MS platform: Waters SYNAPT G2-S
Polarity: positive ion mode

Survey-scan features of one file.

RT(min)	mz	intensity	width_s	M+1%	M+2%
10.90	703.458	6.7e2	6	-	-
10.90	505.445	6.2e2	8	-	-
10.90	522.471	6.0e2	8	-	-
10.92	703.448	1.1e3	7	54	-
10.92	682.512	8.4e2	17	-	-
10.92	689.492	5.9e2	7	-	-
10.92	439.194	5.2e2	32	-	-
10.92	936.822	4.4e2	40	-	-
10.92	705.541	3.8e2	39	-	-
10.94	523.472	4.2e2	17	-	-
10.94	633.493	4.2e2	12	-	-
10.94	639.488	4.1e2	26	-	-
10.95	705.506	1.1e3	14	44	-
10.95	611.450	8.0e2	8	-	-
10.95	621.363	5.6e2	22	-	-
10.95	703.548	5.3e2	41	-	-
10.95	393.297	4.3e2	63	-	-
10.95	717.506	4.2e2	41	-	-
10.95	598.628	4.0e2	40	-	-
10.97	840.639	2.3e3	4	56	-
10.97	719.515	9.3e2	12	-	-
10.97	627.427	5.6e2	14	-	-
10.97	721.540	4.1e2	9	-	-
10.97	700.522	3.7e2	14	-	-
10.99	734.533	4.5e2	58	-	-
10.99	656.494	4.5e2	8	-	-
10.99	551.371	4.3e2	15	-	-
11.01	335.167	5.6e2	17	-	-
11.01	236.167	3.9e2	50	-	-
11.01	820.651	3.8e2	36	-	-
11.01	761.563	3.7e2	8	-	-
11.02	621.448	1.2e3	21	36	-
11.02	732.518	6.6e2	6	-	-
11.02	814.571	5.7e2	6	-	-
11.02	672.540	3.8e2	13	-	-
11.02	690.535	3.8e2	23	-	-
11.05	796.613	3.4e3	4	45	-
11.05	664.508	3.1e3	11	89	-
11.05	638.607	1.3e3	14	53	-
11.05	605.477	5.5e2	22	-	-
11.05	600.519	5.4e2	13	59	-
11.05	694.634	5.1e2	35	-	-
11.05	731.518	4.3e2	22	-	-
11.05	606.491	4.1e2	9	-	-
11.05	747.564	3.7e2	12	-	-
11.07	722.543	4.5e2	12	-	-
11.07	908.706	4.4e2	39	83	-
11.09	583.405	5.4e2	32	-	-
11.09	539.384	5.1e2	19	-	-
11.10	485.302	5.2e3	15	32	-
11.10	469.328	4.2e3	16	29	6
11.10	466.533	7.8e2	6	-	-
11.10	577.335	6.3e2	26	-	-
11.10	493.354	5.0e2	4	-	-
11.10	447.346	4.1e2	10	-	-
11.12	559.518	9.5e2	6	36	-
11.12	537.535	6.9e2	9	-	-
11.12	691.490	6.6e2	36	63	-
11.12	601.439	6.2e2	24	-	-
11.12	700.568	6.1e2	14	49	-
11.12	283.174	4.4e2	16	-	-
11.12	827.633	4.3e2	10	-	-
11.12	706.499	3.8e2	7	-	-
11.14	864.673	6.2e2	5	-	-
11.14	189.114	3.9e2	27	-	-
11.14	776.625	3.8e2	25	-	-
11.14	936.815	3.8e2	8	-	-
11.15	752.587	3.6e3	4	55	-
11.15	776.536	7.4e2	25	-	-
11.15	920.731	4.8e2	10	-	-
11.15	575.493	4.5e2	8	-	-
11.15	908.695	3.9e2	17	-	-
11.17	561.359	3.8e2	39	-	-
11.19	594.369	6.1e2	22	-	-
11.19	739.578	5.7e2	28	-	-
11.19	487.304	5.5e2	17	-	-
11.19	553.371	4.0e2	6	-	-
11.19	187.144	3.8e2	16	-	-
11.21	539.377	6.6e2	13	-	-
11.21	199.181	4.7e2	74	-	-
11.21	195.122	4.0e2	34	-	-
11.21	684.576	3.8e2	32	-	-
11.22	826.630	7.9e2	5	-	-
11.22	921.738	5.5e2	9	-	-
11.22	915.680	4.8e2	13	-	-
11.22	655.472	3.9e2	16	-	-
11.22	686.554	3.8e2	22	-	-
11.22	594.453	3.8e2	12	-	-
11.22	539.361	3.7e2	13	-	-
11.24	577.443	3.9e3	7	30	8
11.24	572.488	3.1e3	9	40	-
11.24	708.560	3.1e3	7	-	-
11.24	383.315	1.8e3	9	31	-
11.24	733.509	5.5e2	30	-	-
11.24	639.491	4.6e2	11	-	-
11.24	790.590	4.3e2	6	-	-
11.26	448.376	1.2e3	4	-	-
11.26	464.349	9.3e2	4	-	-
11.26	645.461	8.0e2	111	-	-
11.26	782.587	5.8e2	13	-	-
11.26	532.466	3.9e2	5	-	-
11.27	580.514	6.3e2	8	-	-
11.29	680.486	5.4e2	13	-	-
11.29	990.783	4.7e2	11	-	-
11.29	762.562	4.1e2	10	-	-
11.32	731.490	2.6e3	8	46	-
11.32	607.389	2.6e3	8	39	-
11.32	721.505	1.9e3	8	45	19
11.32	551.328	1.3e3	7	34	-
11.32	495.265	1.2e3	6	-	-
11.32	489.287	8.8e2	48	-	-
11.32	533.309	8.7e2	10	-	-
11.32	957.747	7.3e2	32	-	-
11.32	705.511	6.8e2	13	-	-
11.32	745.543	6.2e2	27	-	-
11.32	736.546	5.7e2	5	-	-
11.32	941.776	5.4e2	18	-	-
11.32	737.546	5.1e2	10	-	-
11.32	627.432	4.7e2	12	-	-
11.32	744.547	4.6e2	47	-	-
11.32	777.545	4.3e2	11	-	-
11.32	327.078	4.2e2	11	-	-
11.32	700.517	3.9e2	15	-	-
11.32	365.132	3.8e2	6	-	-
11.34	708.510	8.6e2	8	60	-
11.34	920.741	7.4e2	15	40	-
11.34	680.477	7.3e2	8	61	-
11.34	552.636	6.1e2	23	-	-
11.34	731.525	4.2e2	13	-	-
11.34	750.521	3.7e2	8	-	-
11.35	732.508	1.6e3	30	-	-
11.35	612.556	1.5e3	5	39	-
11.35	577.437	6.4e2	6	-	-
11.35	551.370	4.4e2	11	-	-
11.35	473.305	4.3e2	7	-	-
11.37	664.534	2.5e3	4	-	-
11.37	721.513	1.3e3	9	-	-
11.37	738.563	6.2e2	8	-	-
11.37	719.515	5.5e2	5	-	-
11.37	726.539	5.3e2	7	-	-
11.37	908.709	4.4e2	20	-	-
11.37	621.356	4.1e2	12	-	-
11.37	748.547	4.1e2	11	-	-
11.37	368.425	4.0e2	62	-	-
11.37	746.551	3.9e2	15	-	-
11.39	693.529	2.4e3	12	88	-
11.41	946.756	4.5e2	13	-	-
11.41	915.669	3.8e2	6	-	-
11.42	485.303	4.5e3	5	31	-
11.42	469.328	3.3e3	5	-	-
11.42	482.405	5.5e2	26	-	-
11.42	787.621	4.8e2	20	-	-
11.42	695.548	4.2e2	19	-	-
11.42	557.410	4.0e2	26	-	-
11.44	726.533	8.6e2	17	50	-
11.44	814.585	7.0e2	65	-	-
11.44	827.622	4.5e2	19	-	-
11.44	706.502	3.8e2	19	-	-
11.44	709.414	3.7e2	37	-	-
11.44	787.582	3.6e2	45	-	-
11.46	499.319	6.7e2	12	-	-
11.46	533.315	5.8e2	8	54	-
11.46	814.567	5.0e2	23	-	-
11.46	817.630	3.7e2	10	-	-
11.47	691.490	7.7e2	7	-	-
11.47	430.388	6.5e2	11	-	-
11.47	149.074	5.1e2	65	-	-
11.47	695.592	4.6e2	14	-	-
11.47	658.509	4.2e2	71	-	-
11.49	620.509	1.3e3	4	-	-
11.49	773.532	5.4e2	12	-	-
11.49	523.600	4.6e2	60	-	-
11.51	809.570	5.6e2	19	50	-
11.51	720.531	5.5e2	74	-	-
11.51	733.567	4.4e2	5	-	-
11.51	731.578	4.3e2	40	-	-
11.51	761.605	4.3e2	17	-	-
11.51	672.533	3.9e2	8	-	-
11.51	423.220	3.9e2	25	-	-
11.51	682.563	3.8e2	15	50	-
11.53	215.126	5.6e2	33	-	-
11.53	402.361	4.6e2	8	-	-
11.53	748.558	3.8e2	8	-	-
11.53	121.040	3.8e2	50	-	-
11.54	814.576	1.0e3	14	52	-
11.54	772.528	6.5e2	17	-	-
11.54	764.549	5.9e2	10	-	-
11.54	820.649	4.8e2	30	46	-
11.54	696.572	4.4e2	9	-	-
11.54	638.568	4.0e2	14	-	-
11.54	187.126	3.9e2	21	-	-
11.56	569.363	2.2e3	5	-	-
11.56	483.345	4.9e2	17	-	-
11.56	494.354	4.1e2	12	-	-
11.59	747.545	7.2e2	10	-	-
11.59	815.578	5.4e2	19	-	-
11.59	594.369	5.2e2	76	-	-
11.59	863.622	5.0e2	9	-	-
11.59	703.536	4.7e2	14	-	-
11.59	677.473	3.8e2	68	-	-
